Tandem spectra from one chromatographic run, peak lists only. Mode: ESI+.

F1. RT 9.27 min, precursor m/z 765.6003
peakList:
- [102.1289, 17]
- [107.9686, 12]
- [579.5317, 24]
- [580.5366, 244]
- [680.6204, 999]
- [683.6293, 18]
- [702.5994, 11]
- [703.6048, 74]
- [765.5935, 986]

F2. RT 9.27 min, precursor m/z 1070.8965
peakList:
- [413.2647, 946]
- [679.6110, 14]
- [680.6178, 999]
- [1070.8960, 885]

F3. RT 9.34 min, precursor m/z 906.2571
peakList:
- [147.0655, 8]
- [207.0325, 13]
- [221.0837, 33]
- [267.0000, 9]
- [281.0513, 40]
- [295.1047, 13]
- [341.0172, 53]
- [355.0705, 116]
- [369.1239, 5]
- [400.9855, 9]
- [415.0384, 13]
- [429.0887, 181]
- [489.0433, 8]
- [503.1073, 23]
- [651.1416, 9]
- [889.2336, 16]
- [906.2583, 999]

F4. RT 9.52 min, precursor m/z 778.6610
peakList:
- [164.9855, 10]
- [193.0163, 37]
- [209.0111, 21]
- [221.0475, 181]
- [237.0425, 37]
- [461.2938, 64]
- [473.3299, 300]
- [489.3273, 32]
- [491.3415, 28]
- [579.5300, 12]
- [713.5740, 40]
- [725.6121, 109]
- [731.5867, 28]
- [743.6206, 999]
- [760.6472, 30]
- [761.6333, 109]
- [778.6560, 842]

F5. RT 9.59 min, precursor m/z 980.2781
peakList:
- [147.0657, 7]
- [207.0317, 11]
- [221.0844, 31]
- [266.9990, 5]
- [281.0508, 78]
- [291.2313, 8]
- [295.1032, 14]
- [341.0175, 38]
- [355.0698, 78]
- [369.1224, 8]
- [415.0364, 20]
- [429.0886, 123]
- [503.1068, 99]
- [655.4927, 11]
- [963.2510, 17]
- [963.7243, 117]
- [980.2764, 999]

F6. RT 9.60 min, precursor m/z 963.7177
peakList:
- [291.2308, 107]
- [329.2488, 6]
- [347.2566, 26]
- [655.4880, 132]
- [928.8056, 5]
- [945.7052, 10]
- [945.7693, 5]
- [963.7281, 999]

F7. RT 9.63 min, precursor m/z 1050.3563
peakList:
- [88.1127, 190]
- [937.5263, 43]
- [965.7623, 29]
- [965.7930, 29]
- [969.5030, 58]
- [990.3328, 103]
- [990.4390, 15]
- [999.7577, 15]
- [999.8291, 15]
- [1050.3561, 999]

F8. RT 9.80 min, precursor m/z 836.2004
peakList:
- [530.7326, 25]
- [531.7384, 232]
- [532.7451, 224]
- [533.7507, 96]
- [534.7579, 15]
- [610.8710, 11]
- [611.8801, 150]
- [612.8871, 93]
- [613.8957, 34]
- [614.8958, 9]
- [716.4661, 16]
- [776.4835, 7]
- [836.2006, 999]

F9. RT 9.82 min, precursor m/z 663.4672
peakList:
- [88.1134, 60]
- [102.1290, 99]
- [327.0731, 60]
- [383.1395, 76]
- [383.1584, 24]
- [439.2081, 283]
- [495.2674, 884]
- [495.3334, 25]
- [547.3106, 90]
- [551.3227, 932]
- [562.3940, 150]
- [562.4178, 33]
- [576.4157, 328]
- [576.4424, 20]
- [585.2517, 33]
- [603.2162, 20]
- [603.3947, 61]
- [607.3863, 999]

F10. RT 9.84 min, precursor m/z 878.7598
peakList:
- [223.0614, 57]
- [266.9895, 87]
- [281.0544, 109]
- [297.0788, 61]
- [325.0978, 43]
- [341.0096, 38]
- [355.0688, 256]
- [356.0656, 61]
- [371.0975, 228]
- [372.1045, 57]
- [373.1017, 23]
- [429.0885, 165]
- [430.1024, 74]
- [445.1173, 75]
- [503.1259, 27]
- [536.3279, 55]
- [561.3636, 56]
- [579.5176, 43]
- [759.4653, 65]
- [813.6154, 34]
- [818.1851, 135]
- [818.4765, 152]
- [818.5348, 161]
- [818.5694, 68]
- [818.6609, 76]
- [818.7089, 135]
- [818.8009, 34]
- [819.1160, 68]
- [827.6655, 85]
- [832.7204, 34]
- [843.6633, 34]
- [843.7084, 258]
- [860.6919, 104]
- [860.7358, 104]
- [861.5741, 35]
- [878.7495, 999]

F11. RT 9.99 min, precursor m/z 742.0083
peakList:
- [576.8426, 9]
- [577.8506, 263]
- [659.9285, 109]
- [742.0072, 999]

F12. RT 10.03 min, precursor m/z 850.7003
peakList:
- [267.0339, 11]
- [281.0516, 32]
- [295.0660, 132]
- [533.3337, 62]
- [547.3476, 259]
- [561.3539, 23]
- [563.3449, 14]
- [725.3489, 12]
- [730.4331, 74]
- [773.6121, 14]
- [785.6152, 131]
- [787.5821, 12]
- [787.6059, 14]
- [799.6312, 713]
- [803.6163, 23]
- [815.6614, 999]
- [817.6462, 50]
- [833.6707, 176]
- [850.6966, 817]

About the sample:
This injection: method: reversed-phase LC-MS, positive mode, QTOF; run type: standard; material: lipid standards
Data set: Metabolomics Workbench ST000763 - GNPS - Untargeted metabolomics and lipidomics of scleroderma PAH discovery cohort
